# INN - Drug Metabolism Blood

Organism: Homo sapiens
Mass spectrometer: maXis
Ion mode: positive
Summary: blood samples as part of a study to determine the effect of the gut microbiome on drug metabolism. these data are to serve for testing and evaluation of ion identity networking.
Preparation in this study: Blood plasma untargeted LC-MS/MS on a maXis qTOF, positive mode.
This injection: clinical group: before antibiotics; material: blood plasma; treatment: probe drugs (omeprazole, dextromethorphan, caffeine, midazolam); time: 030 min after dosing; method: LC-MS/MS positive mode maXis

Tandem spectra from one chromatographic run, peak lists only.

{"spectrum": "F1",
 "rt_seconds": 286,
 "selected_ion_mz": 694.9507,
 "peak_list": [[145.127, 19], [159.139, 17], [229.168, 23], [303.706, 15], [327.974, 15], [364.252, 15], [422.213, 21], [544.343, 14], [631.885, 16], [673.919, 19], [679.438, 16], [692.973, 27], [693.444, 23], [694.943, 100]]}

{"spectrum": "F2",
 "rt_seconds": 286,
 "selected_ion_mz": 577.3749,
 "peak_list": [[115.111, 14], [173.111, 10], [193.135, 12], [219.072, 11], [219.139, 12], [279.234, 11], [339.177, 13], [342.836, 10], [411.249, 10], [497.368, 12], [514.233, 13], [519.314, 11], [575.360, 10], [577.372, 100]]}

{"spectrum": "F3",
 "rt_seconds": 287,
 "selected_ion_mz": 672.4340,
 "peak_list": [[83.085, 5], [145.126, 7], [159.144, 6], [317.211, 5], [379.005, 7], [477.254, 5], [485.264, 8], [489.318, 5], [627.064, 5], [635.051, 5], [642.992, 5], [669.941, 10], [670.494, 9], [672.437, 100]]}

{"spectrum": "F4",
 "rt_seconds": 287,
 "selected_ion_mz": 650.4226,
 "peak_list": [[103.075, 8], [147.099, 7], [159.137, 11], [161.116, 10], [178.105, 8], [229.144, 7], [259.168, 11], [374.812, 8], [473.895, 8], [479.335, 8], [619.314, 8], [647.450, 12], [647.936, 9], [650.417, 100]]}

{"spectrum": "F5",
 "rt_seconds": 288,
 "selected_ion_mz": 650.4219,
 "peak_list": [[133.088, 11], [145.127, 7], [159.140, 7], [160.136, 5], [185.137, 5], [253.144, 7], [324.220, 5], [352.194, 5], [408.160, 5], [425.276, 5], [564.138, 5], [647.440, 7], [647.916, 6], [650.422, 100]]}

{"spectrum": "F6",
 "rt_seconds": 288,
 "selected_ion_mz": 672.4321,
 "peak_list": [[89.057, 6], [101.063, 6], [103.080, 9], [159.138, 6], [179.115, 8], [215.147, 8], [285.321, 6], [316.225, 9], [317.184, 6], [460.254, 6], [618.995, 7], [660.029, 10], [669.971, 7], [672.431, 100]]}

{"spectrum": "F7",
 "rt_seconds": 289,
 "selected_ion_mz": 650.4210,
 "peak_list": [[84.089, 8], [186.127, 7], [189.154, 9], [197.122, 8], [223.926, 8], [230.042, 7], [277.216, 7], [319.226, 8], [543.415, 7], [571.216, 7], [594.172, 8], [626.721, 7], [647.940, 7], [650.421, 100]]}

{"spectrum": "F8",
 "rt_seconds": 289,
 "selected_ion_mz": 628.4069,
 "peak_list": [[103.074, 15], [123.116, 8], [131.105, 7], [133.084, 7], [145.127, 8], [157.110, 8], [295.189, 7], [387.251, 8], [406.252, 11], [485.118, 10], [523.293, 7], [569.030, 7], [626.242, 9], [628.407, 100]]}

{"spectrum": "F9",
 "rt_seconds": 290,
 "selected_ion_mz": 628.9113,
 "peak_list": [[89.059, 40], [103.075, 26], [159.140, 25], [190.903, 25], [221.119, 25], [225.079, 26], [296.188, 28], [369.883, 35], [403.286, 26], [497.328, 25], [504.348, 32], [533.359, 26], [627.270, 32], [628.906, 100]]}

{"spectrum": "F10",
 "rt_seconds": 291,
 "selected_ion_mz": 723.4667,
 "peak_list": [[80.946, 13], [83.060, 13], [100.112, 13], [101.097, 13], [184.076, 17], [194.125, 15], [363.288, 18], [418.710, 11], [443.992, 11], [502.948, 11], [550.322, 18], [666.484, 28], [721.450, 12], [723.464, 100]]}

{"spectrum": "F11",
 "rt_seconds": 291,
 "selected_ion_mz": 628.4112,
 "peak_list": [[130.051, 5], [159.140, 8], [205.149, 6], [233.215, 6], [251.209, 6], [271.154, 7], [333.176, 6], [341.153, 10], [460.307, 6], [503.176, 6], [521.288, 6], [525.294, 6], [570.192, 7], [628.404, 100]]}

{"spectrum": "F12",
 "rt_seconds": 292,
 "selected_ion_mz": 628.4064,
 "peak_list": [[117.055, 13], [145.129, 11], [358.306, 10], [372.212, 10], [390.252, 9], [406.149, 10], [443.195, 10], [459.319, 9], [464.802, 11], [501.001, 10], [516.276, 8], [581.408, 9], [626.439, 10], [628.411, 100]]}

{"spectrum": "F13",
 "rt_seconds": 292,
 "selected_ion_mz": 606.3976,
 "peak_list": [[89.058, 7], [157.101, 9], [191.132, 12], [192.141, 7], [207.143, 8], [225.104, 10], [295.241, 8], [467.028, 7], [486.436, 7], [490.532, 7], [556.402, 9], [563.297, 7], [576.846, 8], [606.390, 100]]}

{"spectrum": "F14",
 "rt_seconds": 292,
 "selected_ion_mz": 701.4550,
 "peak_list": [[89.061, 5], [115.113, 2], [124.999, 3], [133.088, 4], [184.074, 100], [185.080, 10], [186.122, 2], [321.117, 2], [451.043, 2], [606.135, 2], [671.054, 2], [686.558, 2], [699.901, 2], [701.457, 33]]}

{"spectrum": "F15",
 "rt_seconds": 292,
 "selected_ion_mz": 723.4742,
 "peak_list": [[159.137, 8], [270.850, 9], [288.699, 8], [337.219, 7], [351.196, 7], [499.175, 10], [502.047, 12], [520.518, 7], [537.271, 9], [635.235, 8], [666.494, 7], [704.895, 8], [720.991, 28], [723.468, 100]]}

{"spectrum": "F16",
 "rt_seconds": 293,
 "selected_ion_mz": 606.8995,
 "peak_list": [[103.077, 63], [115.077, 62], [184.876, 62], [209.174, 90], [217.185, 75], [220.173, 79], [245.224, 63], [251.000, 92], [255.076, 69], [293.109, 65], [299.084, 83], [604.887, 100], [605.317, 65], [605.387, 85]]}

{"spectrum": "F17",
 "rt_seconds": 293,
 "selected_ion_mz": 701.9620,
 "peak_list": [[125.002, 1], [184.075, 100], [185.073, 3], [252.171, 1], [266.178, 2], [357.767, 2], [421.027, 1], [422.935, 1], [643.997, 2], [665.083, 1], [699.405, 2], [699.479, 3], [700.288, 2], [701.959, 20]]}

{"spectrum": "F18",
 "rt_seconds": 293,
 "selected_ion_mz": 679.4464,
 "peak_list": [[81.032, 8], [89.060, 9], [103.075, 9], [131.090, 13], [189.166, 12], [213.115, 10], [403.179, 8], [405.331, 8], [481.183, 9], [561.365, 11], [611.267, 13], [668.963, 13], [677.446, 16], [679.437, 100]]}

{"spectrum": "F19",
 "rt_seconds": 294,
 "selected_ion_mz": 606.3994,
 "peak_list": [[159.139, 8], [161.077, 8], [191.125, 7], [235.084, 7], [282.165, 9], [290.224, 7], [309.224, 8], [403.748, 7], [411.281, 6], [457.349, 9], [542.139, 7], [559.290, 8], [575.020, 7], [606.397, 100]]}

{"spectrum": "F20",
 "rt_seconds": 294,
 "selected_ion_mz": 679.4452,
 "peak_list": [[160.138, 8], [170.993, 7], [175.054, 7], [215.150, 15], [281.082, 7], [287.914, 9], [383.267, 7], [494.038, 9], [522.150, 7], [559.776, 8], [580.001, 7], [628.190, 11], [676.431, 7], [679.444, 100]]}

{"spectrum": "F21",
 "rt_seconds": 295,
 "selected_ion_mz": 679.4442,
 "peak_list": [[145.124, 9], [146.120, 5], [162.085, 6], [387.002, 5], [525.295, 5], [533.333, 5], [535.137, 6], [636.430, 5], [665.399, 6], [676.442, 5], [676.975, 10], [677.408, 6], [677.453, 7], [679.445, 100]]}

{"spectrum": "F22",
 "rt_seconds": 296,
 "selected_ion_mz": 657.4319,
 "peak_list": [[88.067, 8], [103.074, 7], [159.141, 7], [184.071, 7], [187.115, 7], [211.858, 7], [256.186, 6], [326.866, 8], [362.239, 7], [612.078, 9], [650.066, 6], [652.355, 8], [655.423, 9], [657.427, 100]]}

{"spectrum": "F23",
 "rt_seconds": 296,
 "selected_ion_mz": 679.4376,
 "peak_list": [[145.104, 11], [147.099, 29], [202.897, 12], [206.993, 13], [259.167, 12], [398.759, 13], [448.275, 11], [489.715, 15], [507.143, 13], [625.434, 12], [647.395, 11], [677.435, 11], [677.468, 11], [679.446, 100]]}

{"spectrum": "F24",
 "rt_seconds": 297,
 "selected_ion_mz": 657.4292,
 "peak_list": [[103.077, 9], [153.103, 7], [159.143, 12], [200.139, 10], [222.155, 10], [328.840, 8], [413.258, 7], [599.375, 9], [616.189, 11], [628.430, 10], [628.905, 7], [636.116, 7], [650.412, 8], [657.428, 100]]}

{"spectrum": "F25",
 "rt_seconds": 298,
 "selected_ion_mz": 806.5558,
 "peak_list": [[163.150, 2], [184.074, 100], [185.077, 4], [284.982, 3], [405.915, 2], [659.117, 2], [730.990, 2], [746.496, 3], [777.516, 2], [803.432, 3], [803.499, 3], [804.030, 3], [804.570, 5], [804.848, 2]]}

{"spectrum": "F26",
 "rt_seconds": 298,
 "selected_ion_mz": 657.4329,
 "peak_list": [[101.097, 14], [142.094, 7], [200.992, 8], [212.973, 8], [215.143, 9], [222.138, 10], [244.167, 10], [337.007, 7], [478.176, 6], [499.159, 6], [568.275, 6], [655.447, 9], [655.925, 10], [657.429, 100]]}

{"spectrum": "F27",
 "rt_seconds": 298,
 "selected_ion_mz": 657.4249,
 "peak_list": [[131.091, 4], [158.094, 5], [189.154, 6], [222.153, 5], [243.136, 7], [263.137, 7], [263.200, 7], [273.194, 4], [559.312, 6], [619.198, 5], [637.113, 4], [655.076, 8], [655.373, 7], [657.427, 100]]}

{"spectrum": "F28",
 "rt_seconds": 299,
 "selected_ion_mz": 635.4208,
 "peak_list": [[103.075, 9], [153.129, 8], [215.143, 8], [244.171, 9], [255.197, 10], [277.154, 8], [451.315, 8], [511.250, 8], [574.356, 9], [596.329, 8], [616.473, 15], [632.947, 11], [633.468, 14], [635.418, 100]]}

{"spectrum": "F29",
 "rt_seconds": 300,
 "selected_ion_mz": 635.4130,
 "peak_list": [[89.059, 11], [103.076, 11], [211.155, 11], [211.866, 8], [289.181, 9], [294.253, 9], [374.220, 12], [492.253, 9], [535.309, 13], [590.567, 11], [620.417, 9], [621.153, 8], [633.384, 9], [635.413, 100]]}

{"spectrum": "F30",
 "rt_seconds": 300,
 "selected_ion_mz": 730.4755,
 "peak_list": [[87.083, 7], [101.061, 7], [184.074, 67], [191.131, 8], [208.115, 7], [252.124, 7], [322.980, 6], [325.755, 7], [505.223, 9], [543.500, 8], [639.723, 7], [727.090, 8], [728.504, 7], [730.475, 100]]}

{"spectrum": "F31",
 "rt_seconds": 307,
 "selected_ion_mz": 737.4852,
 "peak_list": [[104.067, 8], [184.073, 8], [263.234, 8], [266.124, 9], [339.238, 10], [352.162, 8], [381.335, 8], [391.260, 9], [395.128, 8], [402.213, 8], [677.171, 8], [735.002, 10], [735.514, 8], [737.483, 100]]}

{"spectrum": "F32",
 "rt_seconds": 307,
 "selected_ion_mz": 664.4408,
 "peak_list": [[154.007, 10], [172.053, 13], [184.073, 14], [194.123, 11], [299.202, 10], [362.782, 12], [380.256, 12], [389.269, 12], [424.289, 10], [434.967, 10], [485.298, 10], [620.478, 12], [649.529, 12], [664.436, 100]]}

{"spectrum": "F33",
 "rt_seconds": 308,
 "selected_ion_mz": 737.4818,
 "peak_list": [[117.097, 22], [173.156, 15], [189.014, 12], [193.132, 11], [251.122, 11], [259.158, 13], [263.187, 11], [280.262, 12], [437.190, 16], [701.861, 14], [722.377, 11], [735.513, 14], [735.550, 12], [737.477, 100]]}

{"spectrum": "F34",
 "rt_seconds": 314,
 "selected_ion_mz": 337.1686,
 "peak_list": [[170.997, 12], [172.991, 8], [174.990, 5], [185.008, 10], [187.009, 7], [189.007, 16], [209.082, 6], [211.028, 7], [225.043, 25], [227.044, 8], [239.060, 14], [241.056, 7], [335.153, 14], [337.170, 100]]}

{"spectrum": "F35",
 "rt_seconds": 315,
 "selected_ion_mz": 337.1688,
 "peak_list": [[167.039, 8], [170.996, 11], [185.010, 11], [189.006, 14], [191.001, 7], [199.002, 10], [199.029, 6], [203.022, 12], [209.086, 6], [225.043, 17], [227.053, 7], [239.058, 6], [335.159, 9], [337.169, 100]]}

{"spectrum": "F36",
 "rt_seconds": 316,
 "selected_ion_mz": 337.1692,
 "peak_list": [[170.996, 8], [174.990, 6], [185.011, 12], [185.051, 4], [189.008, 20], [199.029, 7], [203.024, 11], [223.030, 5], [225.045, 17], [237.119, 5], [239.060, 23], [241.059, 7], [335.156, 12], [337.168, 100]]}

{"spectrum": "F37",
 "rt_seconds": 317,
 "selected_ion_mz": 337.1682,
 "peak_list": [[153.021, 12], [170.994, 9], [174.990, 12], [185.009, 10], [189.006, 29], [193.055, 7], [199.000, 10], [203.022, 12], [217.036, 7], [225.039, 11], [226.048, 9], [227.056, 8], [335.157, 14], [337.168, 100]]}

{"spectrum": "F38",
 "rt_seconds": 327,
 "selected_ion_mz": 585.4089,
 "peak_list": [[81.032, 4], [207.178, 5], [327.230, 4], [343.231, 6], [361.234, 97], [361.296, 5], [362.234, 21], [505.261, 5], [535.893, 4], [549.468, 6], [565.385, 14], [583.257, 7], [583.401, 12], [585.414, 100]]}

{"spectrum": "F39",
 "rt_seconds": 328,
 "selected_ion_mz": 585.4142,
 "peak_list": [[111.079, 1], [140.071, 1], [269.150, 2], [297.126, 3], [299.146, 1], [303.158, 2], [305.171, 1], [361.234, 100], [362.239, 11], [363.239, 2], [565.396, 3], [583.256, 3], [583.397, 9], [585.413, 48]]}

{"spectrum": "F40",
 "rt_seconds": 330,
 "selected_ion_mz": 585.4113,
 "peak_list": [[155.115, 2], [160.071, 2], [269.213, 2], [287.197, 3], [298.126, 2], [305.126, 2], [339.248, 14], [359.214, 3], [361.233, 85], [362.238, 19], [507.286, 2], [583.266, 7], [583.400, 13], [585.409, 100]]}

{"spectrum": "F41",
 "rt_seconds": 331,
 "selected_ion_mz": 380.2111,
 "peak_list": [[170.997, 18], [185.012, 34], [189.005, 27], [191.001, 13], [199.028, 37], [203.026, 31], [241.079, 24], [283.098, 13], [337.170, 15], [339.185, 82], [341.189, 14], [357.194, 100], [358.193, 17], [359.201, 18]]}

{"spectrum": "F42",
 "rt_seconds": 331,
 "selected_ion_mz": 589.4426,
 "peak_list": [[279.229, 4], [310.236, 6], [330.891, 4], [339.250, 38], [340.251, 6], [343.217, 4], [361.233, 23], [362.235, 22], [403.358, 4], [573.450, 9], [586.416, 35], [587.421, 19], [587.549, 99], [589.442, 100]]}

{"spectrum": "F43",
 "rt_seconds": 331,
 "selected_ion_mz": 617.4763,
 "peak_list": [[299.138, 3], [299.254, 6], [317.273, 3], [339.256, 3], [357.192, 4], [475.993, 4], [575.331, 3], [599.469, 4], [613.441, 5], [614.444, 21], [615.404, 9], [615.458, 100], [615.566, 3], [617.474, 56]]}

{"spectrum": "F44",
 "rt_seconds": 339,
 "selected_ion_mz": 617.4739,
 "peak_list": [[179.141, 4], [263.241, 6], [281.219, 4], [281.245, 8], [282.260, 4], [299.259, 16], [335.225, 6], [337.235, 18], [393.976, 5], [573.612, 4], [582.346, 4], [614.458, 8], [615.459, 100], [617.475, 83]]}

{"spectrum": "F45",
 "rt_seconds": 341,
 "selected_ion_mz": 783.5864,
 "peak_list": [[125.001, 1], [184.074, 100], [185.077, 6], [780.555, 2], [781.559, 1]]}

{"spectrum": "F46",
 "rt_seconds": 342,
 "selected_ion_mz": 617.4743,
 "peak_list": [[293.177, 2], [299.256, 3], [335.227, 5], [337.238, 5], [339.253, 3], [351.957, 2], [540.015, 5], [558.010, 3], [579.346, 3], [601.389, 2], [614.458, 2], [615.410, 8], [615.460, 62], [617.477, 100]]}

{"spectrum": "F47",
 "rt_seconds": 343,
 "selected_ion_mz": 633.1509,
 "peak_list": [[146.092, 6], [189.004, 6], [256.084, 6], [267.002, 9], [337.167, 6], [355.072, 8], [357.075, 9], [371.104, 17], [373.096, 7], [467.394, 7], [490.354, 10], [616.485, 6], [631.390, 9], [633.151, 100]]}

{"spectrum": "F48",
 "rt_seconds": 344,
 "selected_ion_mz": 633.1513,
 "peak_list": [[178.128, 7], [225.057, 9], [355.180, 12], [356.066, 9], [373.098, 27], [374.092, 9], [375.102, 9], [465.269, 8], [630.405, 9], [630.466, 7], [630.723, 7], [631.392, 11], [631.443, 14], [633.149, 100]]}

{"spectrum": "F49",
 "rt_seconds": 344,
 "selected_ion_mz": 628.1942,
 "peak_list": [[223.064, 52], [281.051, 28], [297.085, 24], [299.063, 23], [300.055, 20], [331.108, 26], [355.069, 67], [357.068, 27], [371.105, 100], [372.101, 39], [373.193, 22], [391.203, 27], [445.130, 26], [625.403, 29]]}

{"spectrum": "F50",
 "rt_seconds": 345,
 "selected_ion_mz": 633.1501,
 "peak_list": [[284.114, 13], [323.101, 14], [332.108, 17], [353.230, 14], [478.700, 13], [490.345, 12], [555.446, 13], [615.456, 13], [615.490, 15], [630.240, 46], [630.477, 12], [631.252, 13], [631.455, 22], [633.154, 100]]}

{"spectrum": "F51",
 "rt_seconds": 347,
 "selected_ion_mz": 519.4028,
 "peak_list": [[237.149, 11], [239.164, 100], [240.167, 12], [295.234, 4], [303.229, 20], [304.232, 4], [337.172, 5], [377.260, 7], [391.364, 4], [487.418, 6], [503.411, 5], [505.432, 5], [517.385, 16], [519.404, 85]]}

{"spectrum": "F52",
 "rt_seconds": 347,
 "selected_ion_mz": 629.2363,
 "peak_list": [[121.017, 8], [172.998, 10], [283.110, 18], [331.104, 100], [332.111, 17], [343.101, 60], [347.184, 11], [351.144, 11], [361.239, 10], [371.110, 18], [480.252, 8], [505.269, 9], [626.393, 13], [629.237, 55]]}

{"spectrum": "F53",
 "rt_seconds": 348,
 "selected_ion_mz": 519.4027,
 "peak_list": [[237.146, 5], [239.163, 100], [240.168, 12], [295.204, 4], [303.230, 13], [304.236, 7], [353.022, 4], [377.263, 4], [473.136, 4], [495.147, 4], [503.410, 3], [517.388, 3], [517.428, 3], [519.403, 87]]}

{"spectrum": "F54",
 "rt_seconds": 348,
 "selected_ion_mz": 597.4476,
 "peak_list": [[203.137, 14], [279.236, 29], [391.355, 18], [392.358, 14], [405.376, 41], [435.345, 44], [559.471, 79], [560.473, 29], [577.482, 56], [578.485, 33], [579.510, 19], [594.485, 45], [595.435, 42], [597.453, 100]]}

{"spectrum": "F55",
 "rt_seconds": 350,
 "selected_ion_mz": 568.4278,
 "peak_list": [[173.135, 17], [175.112, 12], [183.116, 14], [195.118, 15], [211.147, 11], [223.149, 11], [282.275, 12], [299.309, 15], [310.318, 15], [338.258, 43], [476.362, 36], [533.463, 13], [565.571, 34], [568.422, 100]]}

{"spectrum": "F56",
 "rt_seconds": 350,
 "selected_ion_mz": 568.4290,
 "peak_list": [[119.086, 14], [157.103, 16], [171.118, 12], [173.133, 12], [175.149, 11], [183.117, 14], [185.134, 11], [195.119, 11], [310.323, 13], [338.261, 11], [476.364, 32], [477.371, 11], [565.570, 17], [568.432, 100]]}

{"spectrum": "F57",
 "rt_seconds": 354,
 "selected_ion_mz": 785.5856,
 "peak_list": [[125.001, 1], [184.074, 100], [185.077, 6], [186.077, 1], [619.490, 3], [620.497, 1], [782.569, 28], [783.573, 15], [785.588, 8]]}

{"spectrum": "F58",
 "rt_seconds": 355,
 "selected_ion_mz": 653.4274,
 "peak_list": [[170.994, 13], [229.039, 11], [242.106, 11], [353.164, 13], [371.168, 26], [373.187, 30], [375.185, 14], [376.186, 13], [389.183, 21], [391.199, 100], [392.204, 49], [393.197, 47], [557.430, 13], [596.406, 11]]}

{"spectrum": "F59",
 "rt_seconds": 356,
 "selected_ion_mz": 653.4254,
 "peak_list": [[170.997, 9], [229.075, 10], [371.180, 17], [372.179, 7], [373.191, 47], [375.188, 8], [389.183, 11], [390.198, 8], [391.199, 100], [392.203, 13], [393.196, 44], [395.200, 16], [651.408, 27], [653.432, 29]]}

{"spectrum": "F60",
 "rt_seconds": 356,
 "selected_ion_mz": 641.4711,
 "peak_list": [[284.775, 8], [311.288, 7], [359.925, 7], [361.231, 77], [362.235, 35], [413.295, 7], [521.110, 7], [542.471, 7], [585.273, 10], [594.630, 7], [638.416, 7], [639.401, 7], [639.456, 22], [641.468, 100]]}

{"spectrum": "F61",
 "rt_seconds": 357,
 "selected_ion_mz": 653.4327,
 "peak_list": [[156.981, 7], [371.172, 13], [372.168, 10], [373.189, 26], [374.184, 14], [375.190, 19], [389.183, 7], [391.199, 100], [392.197, 13], [393.195, 45], [394.201, 11], [649.549, 6], [651.397, 14], [653.431, 44]]}

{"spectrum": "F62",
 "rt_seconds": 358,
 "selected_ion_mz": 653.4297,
 "peak_list": [[153.022, 8], [170.997, 9], [200.997, 8], [337.165, 9], [371.179, 23], [373.188, 22], [374.188, 14], [375.183, 13], [389.182, 8], [391.200, 100], [392.201, 15], [393.197, 44], [651.423, 8], [653.436, 64]]}

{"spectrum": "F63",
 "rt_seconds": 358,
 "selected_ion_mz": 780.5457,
 "peak_list": [[184.074, 100], [185.078, 4], [496.343, 2], [575.504, 1], [597.483, 3], [598.486, 1], [637.553, 1], [721.473, 3], [722.485, 1], [780.550, 10]]}

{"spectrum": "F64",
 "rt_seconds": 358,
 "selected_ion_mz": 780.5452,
 "peak_list": [[146.981, 1], [184.074, 100], [185.077, 4], [597.491, 2], [721.482, 2], [777.576, 1], [778.572, 2], [780.552, 10]]}

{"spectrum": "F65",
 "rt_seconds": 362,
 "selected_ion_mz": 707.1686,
 "peak_list": [[184.074, 78], [225.062, 7], [297.245, 5], [301.068, 6], [361.033, 7], [372.104, 5], [373.088, 7], [425.139, 4], [431.091, 12], [432.170, 5], [703.584, 16], [704.358, 5], [705.589, 21], [707.171, 100]]}

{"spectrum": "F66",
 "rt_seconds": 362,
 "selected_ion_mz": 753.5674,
 "peak_list": [[125.002, 1], [166.065, 1], [171.117, 1], [184.075, 100], [185.077, 2], [361.277, 15], [362.282, 5], [392.295, 2], [393.294, 2], [475.116, 2], [496.342, 1], [611.541, 5], [612.544, 2], [753.576, 2]]}

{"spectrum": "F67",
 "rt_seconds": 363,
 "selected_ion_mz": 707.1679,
 "peak_list": [[184.074, 34], [285.011, 5], [298.090, 5], [355.073, 9], [357.074, 6], [371.106, 8], [372.106, 6], [373.101, 5], [431.090, 5], [446.128, 6], [703.572, 8], [704.573, 5], [705.590, 12], [707.167, 100]]}

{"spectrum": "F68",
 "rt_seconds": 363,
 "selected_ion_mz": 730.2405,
 "peak_list": [[134.115, 7], [135.124, 6], [153.069, 6], [184.075, 100], [284.817, 7], [331.164, 6], [338.294, 8], [439.191, 6], [609.251, 5], [685.437, 13], [686.456, 11], [690.275, 10], [728.158, 6], [728.583, 5]]}

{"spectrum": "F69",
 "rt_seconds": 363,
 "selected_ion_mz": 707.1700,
 "peak_list": [[184.073, 77], [269.003, 7], [357.069, 6], [358.071, 6], [371.108, 9], [372.104, 6], [373.104, 9], [430.100, 6], [663.450, 6], [703.578, 7], [704.563, 8], [705.557, 7], [705.599, 11], [707.163, 100]]}

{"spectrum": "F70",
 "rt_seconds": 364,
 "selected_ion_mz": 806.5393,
 "peak_list": [[125.001, 3], [146.983, 7], [183.816, 1], [184.074, 100], [185.077, 3], [420.337, 2], [621.489, 4], [623.502, 4], [641.467, 2], [745.476, 5], [746.480, 3], [747.492, 6], [803.620, 1], [804.555, 14]]}

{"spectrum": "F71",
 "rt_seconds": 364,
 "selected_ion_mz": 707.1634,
 "peak_list": [[184.050, 9], [184.075, 73], [185.074, 16], [356.064, 13], [371.105, 10], [373.094, 15], [429.192, 9], [447.223, 9], [607.379, 12], [663.462, 13], [704.484, 12], [704.584, 12], [705.590, 9], [707.171, 100]]}

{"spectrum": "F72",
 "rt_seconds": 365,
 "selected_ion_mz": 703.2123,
 "peak_list": [[82.950, 9], [184.076, 100], [207.033, 14], [223.068, 11], [297.079, 9], [299.064, 19], [355.072, 25], [359.029, 9], [371.099, 15], [372.112, 12], [373.082, 13], [429.091, 15], [445.119, 10], [573.260, 9]]}

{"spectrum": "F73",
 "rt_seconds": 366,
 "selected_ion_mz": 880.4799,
 "peak_list": [[184.073, 6], [305.983, 28], [306.975, 6], [350.174, 5], [385.171, 5], [546.749, 5], [714.355, 8], [722.490, 5], [810.693, 6], [842.481, 5], [860.490, 6], [877.587, 5], [878.455, 14], [880.474, 100]]}

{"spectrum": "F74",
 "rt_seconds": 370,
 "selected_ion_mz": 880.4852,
 "peak_list": [[283.997, 9], [303.980, 7], [304.968, 8], [305.979, 100], [402.863, 8], [663.465, 8], [666.996, 9], [711.975, 8], [798.971, 9], [800.552, 9], [816.616, 9], [819.565, 11], [878.465, 21], [880.476, 84]]}

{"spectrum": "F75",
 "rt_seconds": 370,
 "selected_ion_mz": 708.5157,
 "peak_list": [[112.060, 12], [184.074, 100], [184.894, 17], [324.875, 13], [390.228, 11], [439.204, 14], [495.263, 30], [607.377, 20], [608.391, 16], [612.460, 12], [663.448, 32], [663.511, 12], [664.457, 29], [705.554, 24]]}

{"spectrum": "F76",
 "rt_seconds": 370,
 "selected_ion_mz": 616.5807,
 "peak_list": [[90.978, 15], [138.896, 15], [173.121, 17], [181.164, 19], [186.967, 15], [188.984, 15], [206.968, 16], [264.243, 15], [335.142, 22], [339.251, 36], [455.312, 20], [475.994, 20], [613.437, 81], [616.582, 100]]}

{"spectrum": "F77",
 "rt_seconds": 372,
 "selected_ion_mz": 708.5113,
 "peak_list": [[184.078, 24], [339.171, 12], [495.270, 11], [551.323, 22], [552.341, 12], [607.390, 20], [608.403, 17], [609.397, 13], [663.457, 100], [664.464, 56], [705.496, 15], [705.575, 17], [706.573, 9], [708.514, 34]]}

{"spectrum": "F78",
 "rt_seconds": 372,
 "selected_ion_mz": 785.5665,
 "peak_list": [[124.089, 1], [125.000, 1], [184.074, 100], [185.080, 4], [186.082, 1], [576.510, 1], [598.482, 2], [619.492, 1], [722.491, 3], [723.483, 2], [781.556, 6], [782.567, 20], [783.577, 11]]}

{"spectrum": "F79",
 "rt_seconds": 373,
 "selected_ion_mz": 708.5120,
 "peak_list": [[140.066, 9], [184.075, 29], [372.155, 5], [495.262, 33], [496.270, 7], [551.315, 19], [552.337, 6], [607.390, 38], [608.404, 19], [663.449, 100], [664.461, 38], [665.478, 11], [705.579, 6], [708.511, 46]]}

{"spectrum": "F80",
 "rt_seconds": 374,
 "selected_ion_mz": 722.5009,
 "peak_list": [[184.077, 2], [210.155, 2], [378.075, 2], [551.326, 4], [551.414, 2], [607.391, 5], [608.395, 10], [663.460, 12], [664.442, 6], [664.482, 3], [685.436, 100], [685.585, 3], [686.437, 24], [687.461, 2]]}

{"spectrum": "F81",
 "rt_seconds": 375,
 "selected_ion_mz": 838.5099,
 "peak_list": [[184.075, 100], [184.949, 7], [185.075, 6], [526.257, 6], [575.510, 15], [597.492, 10], [673.718, 6], [780.543, 35], [781.550, 10], [834.601, 36], [835.611, 31], [835.692, 7], [836.607, 12], [838.503, 14]]}

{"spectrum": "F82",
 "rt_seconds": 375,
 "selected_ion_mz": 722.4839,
 "peak_list": [[86.096, 2], [184.071, 3], [233.025, 2], [342.785, 4], [383.140, 2], [470.358, 2], [495.266, 3], [551.329, 4], [607.391, 3], [663.453, 13], [664.456, 13], [665.460, 5], [685.434, 100], [686.440, 34]]}

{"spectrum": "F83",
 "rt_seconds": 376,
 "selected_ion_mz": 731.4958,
 "peak_list": [[164.924, 5], [184.076, 100], [185.066, 5], [226.955, 5], [352.894, 4], [367.333, 5], [393.820, 5], [421.796, 4], [563.474, 5], [686.438, 27], [687.450, 52], [688.436, 12], [729.435, 5], [729.525, 7]]}

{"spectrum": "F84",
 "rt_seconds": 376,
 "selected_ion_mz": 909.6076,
 "peak_list": [[124.090, 20], [229.111, 7], [247.169, 100], [248.171, 18], [305.982, 16], [306.986, 7], [597.505, 8], [685.426, 7], [744.431, 6], [745.367, 9], [780.575, 6], [868.315, 8], [906.479, 13], [907.490, 14]]}

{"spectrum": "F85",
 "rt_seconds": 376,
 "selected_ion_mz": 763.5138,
 "peak_list": [[101.071, 17], [125.000, 1], [166.062, 1], [184.075, 100], [185.077, 19], [186.080, 6], [608.411, 1], [759.409, 1], [759.575, 31], [760.577, 34], [761.577, 8]]}

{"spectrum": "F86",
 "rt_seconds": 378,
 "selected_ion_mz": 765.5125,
 "peak_list": [[101.071, 73], [102.075, 9], [137.134, 4], [184.075, 100], [185.075, 7], [333.836, 7], [380.041, 5], [534.045, 4], [552.696, 4], [621.478, 5], [666.300, 5], [677.898, 4], [761.573, 12], [762.551, 6]]}

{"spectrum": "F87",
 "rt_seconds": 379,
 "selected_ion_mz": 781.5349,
 "peak_list": [[116.108, 2], [146.982, 7], [184.074, 100], [185.075, 6], [387.289, 2], [575.502, 7], [576.503, 2], [597.484, 13], [598.499, 6], [663.422, 2], [721.475, 23], [722.478, 10], [723.489, 3], [779.574, 2]]}

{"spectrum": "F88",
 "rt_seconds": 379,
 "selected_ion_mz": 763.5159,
 "peak_list": [[86.100, 1], [101.071, 10], [124.996, 2], [181.014, 1], [184.075, 100], [185.077, 22], [186.078, 4], [218.929, 1], [759.571, 25], [760.573, 25], [761.574, 4]]}

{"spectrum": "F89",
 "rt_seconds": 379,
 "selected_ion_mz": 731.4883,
 "peak_list": [[86.100, 12], [184.075, 100], [352.805, 10], [391.302, 8], [520.653, 8], [524.691, 8], [588.539, 9], [656.039, 8], [685.450, 14], [686.439, 47], [687.440, 75], [688.448, 15], [696.773, 10], [729.580, 11]]}

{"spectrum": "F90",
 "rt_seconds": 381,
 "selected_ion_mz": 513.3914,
 "peak_list": [[90.978, 10], [107.964, 11], [191.028, 12], [242.845, 9], [256.264, 11], [283.260, 23], [285.813, 10], [327.203, 12], [342.208, 12], [352.891, 13], [357.252, 12], [411.110, 10], [474.928, 10], [513.393, 100]]}

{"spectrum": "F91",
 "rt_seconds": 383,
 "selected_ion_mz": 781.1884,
 "peak_list": [[146.984, 7], [184.075, 100], [185.078, 7], [355.074, 3], [356.069, 3], [373.107, 4], [575.497, 7], [576.516, 4], [597.487, 21], [598.489, 4], [599.503, 4], [721.478, 20], [722.482, 9], [781.190, 30]]}
